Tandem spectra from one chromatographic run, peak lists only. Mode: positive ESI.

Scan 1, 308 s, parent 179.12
117.1271	45
121.0347	37
137.1439	98
137.9050	40
149.1214	47
151.1321	87
161.0104	999
162.0114	125

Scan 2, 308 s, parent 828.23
349.0590	80
351.2958	32
360.2525	53
365.1912	40
413.2048	52
429.0908	124
431.2896	23
437.0524	44
438.8121	97
473.2062	38
489.2214	30
506.2110	28
507.7397	114
606.8724	38
612.3582	31
614.2855	64
616.3800	137
626.1546	218
630.8925	92
664.3379	127
704.2004	102
715.2004	53
721.0380	89
725.6617	168
766.4624	51
782.2845	118
783.1399	33
784.2665	333
791.9489	51
792.5593	91
809.4944	226
810.2136	999
811.0672	77
811.9138	76

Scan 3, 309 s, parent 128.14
59.0011	32
71.9092	82
83.0027	213
84.8951	31
85.9913	66
87.0629	24
99.9737	88
100.9861	158
109.9823	107
110.9203	999

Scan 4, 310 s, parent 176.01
87.9797	74
89.0424	97
89.8626	31
93.9451	25
103.1019	52
119.8583	121
127.8651	27
130.0094	408
132.0347	60
133.0667	32
134.0969	164
135.1094	39
141.9944	103
144.0263	23
148.0912	403
149.0041	129
157.9829	999
158.9783	403
161.0543	71
167.0339	37

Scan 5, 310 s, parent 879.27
377.0352	89
394.0954	116
395.2194	135
415.1418	51
434.0455	39
449.9463	142
467.5419	64
541.3146	151
581.3690	95
609.5696	185
632.9167	21
664.4095	127
675.5134	187
694.7800	150
732.8945	181
740.5933	81
745.9631	39
794.6186	111
816.4844	307
818.7970	43
825.4487	338
835.0620	226
836.5049	75
843.2622	363
859.0343	154
860.5410	999
861.2128	267

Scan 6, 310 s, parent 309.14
194.0384	22
220.0982	22
234.0651	33
235.0406	46
238.1075	20
244.9728	39
246.1637	21
247.2139	43
248.2295	47
248.9703	33
251.0060	25
263.0480	83
264.0736	73
265.0775	112
265.9879	42
272.2359	22
273.1427	81
279.1648	34
280.2575	38
281.0978	56
290.0504	79
291.0725	999
292.0147	146

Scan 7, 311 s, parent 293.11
162.1816	24
165.0742	21
173.9834	34
177.1788	40
193.2478	22
194.0583	21
202.8678	28
204.2143	29
205.1355	70
206.1152	33
207.1866	45
218.1842	26
218.9781	22
220.0737	37
221.2090	29
230.0866	32
231.1809	88
232.1500	87
233.1981	76
234.1338	76
236.1996	37
237.1183	36
238.2142	22
246.1598	83
247.1905	152
248.0322	76
249.1395	134
250.0190	37
256.1576	58
257.0616	31
261.1805	43
263.1200	36
265.2009	52
274.1246	316
275.0898	999
276.2867	215

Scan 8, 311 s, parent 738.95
288.2091	124
304.8393	116
305.8929	81
309.2825	64
322.9772	92
324.1574	72
351.2620	120
372.2669	135
377.1450	70
382.9445	66
452.4464	62
480.2504	109
498.2812	63
537.1115	67
549.2299	299
552.0334	124
620.8687	94
649.2821	115
657.1416	107
658.2809	174
659.4501	136
671.9235	102
675.8541	69
677.1410	255
677.9396	200
679.9727	117
685.3026	119
686.5377	251
694.3790	318
695.3406	222
698.1698	79
702.2122	252
702.9560	373
720.1291	839
721.0189	999
722.0922	62

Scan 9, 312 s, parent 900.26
305.2855	118
474.1374	335
492.2327	865
493.2102	108
499.0469	96
514.1993	306
517.3218	217
567.1288	158
572.1107	171
574.1301	159
580.1174	342
582.0000	30
631.4435	128
634.0132	307
713.0438	140
767.3754	135
776.1675	174
784.4392	274
796.2106	591
800.3640	128
821.3705	285
822.0332	234
842.1834	819
863.8713	283
867.6667	50
881.8690	999
882.6085	973

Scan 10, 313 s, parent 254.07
73.8861	27
83.9001	120
101.9397	999
113.9847	24
129.9847	55
138.9769	31
148.0703	51
158.1349	22
161.8749	97
164.0592	26
170.0413	50
179.9522	455
192.0645	42
193.2298	20
194.0864	65
207.2310	36
208.1389	91
209.1523	31
210.0241	33
210.9733	20
212.0343	32
218.0125	43
224.2120	33
225.2320	22
235.0410	235
236.0739	571
237.0475	80
254.0667	341

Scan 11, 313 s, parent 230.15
80.9459	22
83.8676	54
96.0911	105
96.9307	107
98.0218	26
102.0052	82
108.1069	35
111.9370	118
113.9090	311
116.0785	23
125.9435	154
126.9596	26
128.9778	20
140.1055	24
141.9951	21
147.1060	26
152.0271	95
153.0741	44
154.0906	62
158.0777	32
165.9290	26
170.1874	171
184.1096	106
185.1491	23
188.1328	111
194.1828	114
195.1128	64
198.1645	33
202.0212	126
212.0544	999
213.0531	180
214.8293	22
216.0581	27
218.0439	26
221.1328	42
228.0771	28

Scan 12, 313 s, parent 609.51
192.0303	42
259.2686	73
291.0145	38
439.4420	55
443.9093	40
459.0849	39
460.1889	39
467.0896	50
497.0398	57
502.8509	66
514.8905	43
520.1259	42
521.2311	84
528.8007	54
529.3890	37
532.0599	39
537.3389	104
545.2303	49
547.1544	47
548.2086	89
555.0962	84
555.8257	40
563.1113	212
563.8304	151
565.1675	169
566.1129	42
569.8223	47
573.0754	133
574.0778	125
574.7904	54
575.5244	86
590.8641	999
591.4040	388
592.0244	265
593.1163	220
599.5751	44

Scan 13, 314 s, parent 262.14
133.9936	24
159.8967	43
164.2035	51
174.1771	34
176.0355	60
180.0370	22
182.1284	27
184.1270	36
186.1720	24
189.0898	46
190.0149	60
191.0744	29
198.1237	21
200.0800	84
201.1222	60
202.0274	63
203.0731	65
204.1390	26
216.0101	172
217.1173	125
218.0471	169
219.0762	132
219.9731	164
220.9350	25
226.0666	96
227.0762	38
231.0118	27
232.0783	35
232.8607	57
234.0567	58
239.1173	43
244.0655	999
244.9712	387
246.1789	23
247.0151	71
247.7766	30

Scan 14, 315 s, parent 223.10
84.0263	22
101.9256	331
103.0282	83
104.9287	29
129.9217	66
130.9341	22
146.9159	35
147.9752	999
148.9697	376
158.0415	21
159.0524	23
161.9436	29
163.1513	67
164.1347	38
177.0832	59
178.0144	22
179.0184	40
179.9335	105
180.9285	44
194.9005	21
204.0053	191
205.0047	350
206.0329	43

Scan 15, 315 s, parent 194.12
94.0075	55
110.0935	38
117.1559	34
120.0185	23
123.9887	32
134.0213	54
134.9342	106
136.0522	76
138.1039	122
148.0170	999
148.8661	76
150.0835	180
152.0409	119
152.8638	229
162.0983	63
162.9551	43
166.1349	202
174.1581	28
175.9671	773
177.0303	155
179.1239	44
184.9839	51

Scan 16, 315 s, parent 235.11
174.0809	47
175.0458	46
177.0436	21
179.0740	71
189.0532	61
191.0062	156
193.1214	30
207.0732	75
217.0553	999
217.9504	72

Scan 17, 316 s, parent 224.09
72.9130	53
74.9000	27
76.0451	39
83.9884	39
101.9256	339
103.1119	51
120.0207	51
129.9075	28
132.0145	45
148.0562	507
149.0292	332
149.9539	999
163.0571	101
164.0142	113
165.0728	79
177.1884	28
178.0094	149
179.2255	46
180.1249	39
181.1050	23
182.0967	92
182.8208	39
188.1676	26
196.2062	26
205.0125	161
206.0910	659
207.0458	90

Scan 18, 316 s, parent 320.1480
230.0429	66
232.0769	21
246.1036	51
258.0278	96
260.0887	25
274.1239	56
275.0540	26
276.1164	59
278.0053	20
284.1645	115
288.1165	29
291.9648	30
302.0876	999
303.0033	142
310.9047	35

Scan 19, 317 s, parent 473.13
313.3860	27
356.8882	25
360.2550	20
366.9047	36
390.3957	20
393.1196	27
409.4172	40
410.2634	48
411.2449	73
412.9938	41
418.8601	43
426.1681	66
426.9845	110
428.1271	107
429.1838	63
430.1990	42
436.1061	145
437.0313	242
438.0030	96
441.3640	40
445.0398	27
454.1350	539
454.9965	999
455.9868	293
463.7062	62
464.2348	30

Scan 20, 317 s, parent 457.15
311.1721	22
359.9844	21
368.0850	35
376.3354	27
377.1474	44
380.1572	41
392.8514	105
394.1090	72
395.1248	38
395.9075	40
397.0497	32
403.2896	23
411.2218	88
412.0666	96
413.2287	125
413.7942	23
419.9653	43
420.8910	283
422.1275	43
425.1793	39
438.0940	360
439.0011	999
440.0581	387
448.0570	34

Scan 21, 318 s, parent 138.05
67.9140	82
81.0509	72
94.9584	81
96.0687	626
96.8990	383
110.0371	547
110.8613	999
120.1148	927

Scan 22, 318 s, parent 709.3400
295.3063	47
314.1803	30
339.3401	46
340.2255	63
357.0860	91
367.0634	56
414.9044	37
424.3022	30
436.2811	21
469.2648	41
472.1456	33
490.4490	41
505.0952	37
506.4504	79
543.3510	54
555.4111	41
559.3105	85
563.1921	21
596.0668	49
596.9505	27
627.2263	47
627.9109	35
641.7844	43
647.3891	48
649.0795	40
663.5118	46
665.2340	145
673.2919	133
673.8536	56
678.7819	56
691.0083	999
692.2477	147
694.5474	63

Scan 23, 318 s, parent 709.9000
289.0872	62
293.3463	51
316.9998	78
341.1984	49
351.2199	83
354.3085	64
377.9753	60
382.1204	61
389.1766	46
425.3801	100
445.0252	140
448.2488	50
476.4993	100
499.9752	82
516.1227	50
543.3334	64
620.3160	106
637.3315	96
638.9368	195
646.1445	55
649.4477	47
652.2385	53
657.1661	47
664.0735	60
665.2197	359
666.1180	349
668.0672	54
673.1692	170
674.0619	125
675.0820	49
679.5308	104
682.5676	124
690.2895	55
691.1534	785
692.1108	999
693.1685	159

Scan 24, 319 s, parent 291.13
165.0931	22
166.1438	70
177.0614	21
203.1110	30
205.0088	40
228.1181	26
230.0993	42
231.0262	49
232.1722	22
234.1698	25
244.9410	93
246.0347	61
247.1778	132
248.0965	24
255.2356	35
261.0208	27
263.0171	56
272.1203	54
273.0337	999
274.1381	192
281.8186	48
282.3492	24

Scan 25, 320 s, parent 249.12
98.0285	43
147.9587	28
176.1699	46
181.2193	33
187.0328	42
189.1047	38
190.2167	51
192.9286	22
201.1823	28
203.0983	260
204.0471	51
205.1150	118
206.0936	79
207.1699	90
213.1831	37
216.8323	49
219.1845	55
221.1220	90
222.2018	39
230.1563	47
231.0282	999
232.1617	172

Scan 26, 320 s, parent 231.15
71.8816	46
85.0858	93
86.0133	57
87.0901	36
96.0762	34
96.8736	84
97.9451	45
101.0050	23
103.0561	20
109.0594	23
110.9704	43
111.9539	51
113.0022	41
113.8419	241
114.9250	176
124.9857	20
125.9326	77
127.0358	59
142.8915	34
145.0586	27
154.1739	24
156.9982	23
168.7955	22
171.0487	124
185.0937	131
186.1357	23
187.0833	130
187.9595	75
189.0876	104
195.1293	76
199.0857	96
200.9654	22
202.9733	205
213.0898	999
214.0645	115
222.1561	33

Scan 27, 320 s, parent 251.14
120.0386	24
135.0772	26
137.9195	43
150.1083	21
164.1543	24
165.1066	38
180.1583	40
187.1789	29
189.1566	104
192.1269	28
193.0111	40
195.0670	29
205.1237	102
205.9803	46
208.0497	36
209.1439	25
215.0256	27
216.1696	36
223.1771	83
232.2010	24
233.0908	999
234.0819	207
234.8339	23
241.7341	21
242.7617	32
251.1362	510

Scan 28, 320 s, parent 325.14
235.1482	34
237.0551	35
261.1659	20
263.1078	65
264.0752	22
264.9682	38
266.1165	35
267.0288	23
268.1298	472
269.1006	276
279.0834	186
280.2133	46
280.8416	41
285.1326	23
289.0489	104
289.9723	27
292.9597	28
297.0876	38
307.0002	999
307.9754	166

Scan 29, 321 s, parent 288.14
136.0016	28
138.0346	24
151.0797	64
168.0622	464
174.1502	22
188.2423	29
190.1707	26
216.1707	28
224.0496	32
226.1525	42
228.0702	27
234.0775	106
242.1251	76
243.1582	22
244.0073	115
245.2617	27
252.1695	274
253.0190	27
256.0211	29
269.1505	38
270.0828	999
271.0778	128

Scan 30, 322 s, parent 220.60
123.0744	22
129.0290	21
136.0500	28
147.0402	35
150.1329	39
160.0823	51
161.1124	28
162.9902	46
164.1204	56
173.1055	22
174.1634	102
174.9995	113
176.0141	95
177.1527	115
178.1520	32
179.0494	125
185.1685	29
190.1414	41
192.1142	47
193.1213	80
198.0070	24
200.0849	25
202.0719	211
203.0472	999
204.1635	47
205.2290	38

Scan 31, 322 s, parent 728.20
236.8782	36
291.9521	156
363.2003	26
384.2231	21
386.0519	23
413.2415	44
427.2776	22
452.2003	61
455.7623	64
507.2617	64
538.3976	152
618.9499	71
620.0927	47
639.1459	96
646.3373	57
648.2937	125
664.0296	23
665.7866	35
675.2447	189
677.8619	67
682.2438	77
684.1583	112
685.1457	205
692.3858	75
693.1454	189
696.4431	26
698.3434	42
699.4819	78
709.5879	87
710.2078	999
711.0432	74

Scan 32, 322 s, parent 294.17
190.1270	27
194.1979	30
204.2011	31
206.2545	32
208.1606	42
217.0945	24
220.0729	39
222.0344	36
229.9954	83
230.7851	22
232.0932	89
233.1757	28
234.1107	60
235.2856	23
236.1214	22
248.1851	159
249.0685	106
250.1838	158
251.0930	22
251.8483	37
258.1809	75
259.0582	29
263.1537	29
264.1585	37
266.1877	35
266.9289	29
275.0604	38
276.0140	999
277.0416	282

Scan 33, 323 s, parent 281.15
179.2275	33
180.1522	25
181.0819	30
192.1011	25
192.9540	29
194.9796	43
207.1552	35
210.9833	29
219.1748	90
220.1329	44
221.1062	66
222.1000	25
223.1653	27
234.1985	44
234.9902	116
236.1927	41
237.0150	132
238.0044	23
239.1683	29
244.9605	157
249.0907	21
253.0222	47
261.9077	25
263.0843	999
263.9567	135

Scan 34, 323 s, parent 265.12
149.9915	24
191.0954	65
202.9041	54
205.0007	52
219.1977	95
220.1051	29
221.0558	198
229.0905	49
233.1169	30
235.1707	76
237.0477	94
247.0751	999
248.0820	67

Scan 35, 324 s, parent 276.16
168.0813	26
174.1254	52
176.1093	24
186.0378	66
189.1483	40
190.2364	33
192.1110	44
193.1837	46
199.1272	21
202.1478	30
206.1384	30
208.1648	30
211.9921	21
214.2466	144
215.0629	49
216.1216	175
218.2632	43
230.2016	58
230.9571	45
232.1101	297
233.1604	63
234.0663	23
240.0741	61
241.0584	67
244.2063	26
246.1981	41
248.2438	110
255.8541	41
258.0985	999
259.0224	319
261.2158	70
266.7730	22

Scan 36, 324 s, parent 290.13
136.0020	23
151.1199	67
168.1526	321
169.1630	29
174.0938	22
175.0105	24
188.0219	22
216.1138	32
226.0897	30
228.0647	49
230.0635	108
234.1104	134
244.1099	110
245.0951	36
246.0729	104
247.2480	23
248.1361	28
252.1157	231
254.1188	59
255.1076	64
258.1972	34
262.1539	37
270.9916	83
272.0793	999
272.9310	178
281.0277	37

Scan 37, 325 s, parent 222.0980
83.8961	28
101.9840	297
129.8979	62
147.0018	23
148.0355	999
158.0109	26
162.1377	21
176.0627	21
178.0660	27
179.9416	59
203.1057	113
204.0368	291

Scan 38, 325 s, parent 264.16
122.9892	25
147.0023	26
151.9018	27
164.0635	41
174.1327	38
176.0824	56
176.9604	47
190.2186	26
191.1218	37
192.1676	45
201.0225	24
202.1302	60
202.9876	25
204.1464	85
205.1153	40
206.1176	32
208.0059	31
214.0345	37
215.8670	30
218.0728	176
220.1331	173
221.0833	29
222.0855	35
228.0434	78
229.1771	24
233.1480	28
236.1207	91
246.1276	999
246.9062	203
248.9751	58
249.8883	21

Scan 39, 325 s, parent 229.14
100.8921	34
111.9724	42
115.9953	73
125.9343	22
128.9583	91
132.8443	24
139.8914	41
141.0349	23
142.0821	71
146.9593	81
152.1790	23
156.1392	22
159.1612	133
171.0782	39
183.1876	144
184.1458	63
185.1671	64
186.0932	69
187.1240	70
193.0307	37
193.9874	32
195.1341	21
197.0489	113
198.0232	331
200.9713	135
209.7745	30
211.0308	999
212.0244	211
214.2192	23
220.8509	26

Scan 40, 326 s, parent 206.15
85.9119	89
122.0318	27
125.0205	27
132.0026	29
136.0733	77
138.0555	35
145.9979	22
147.1510	68
148.1125	62
149.0042	36
150.1146	65
159.1119	60
160.0390	170
162.1115	179
162.9456	91
163.8619	44
165.0932	43
171.1685	29
173.8690	54
175.0638	45
176.0292	62
176.9916	23
177.9582	770
188.0119	999
188.9308	184
191.1417	168
192.7947	47
197.0855	77

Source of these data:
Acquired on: 7T LTQ FT Ultra, Thermo Fisher Scientific
Run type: pooled QC
Method: reverse phase LC, positive ESI, FT-ICR
Title: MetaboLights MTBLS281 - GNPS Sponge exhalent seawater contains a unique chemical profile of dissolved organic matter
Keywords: Coral reef sea water
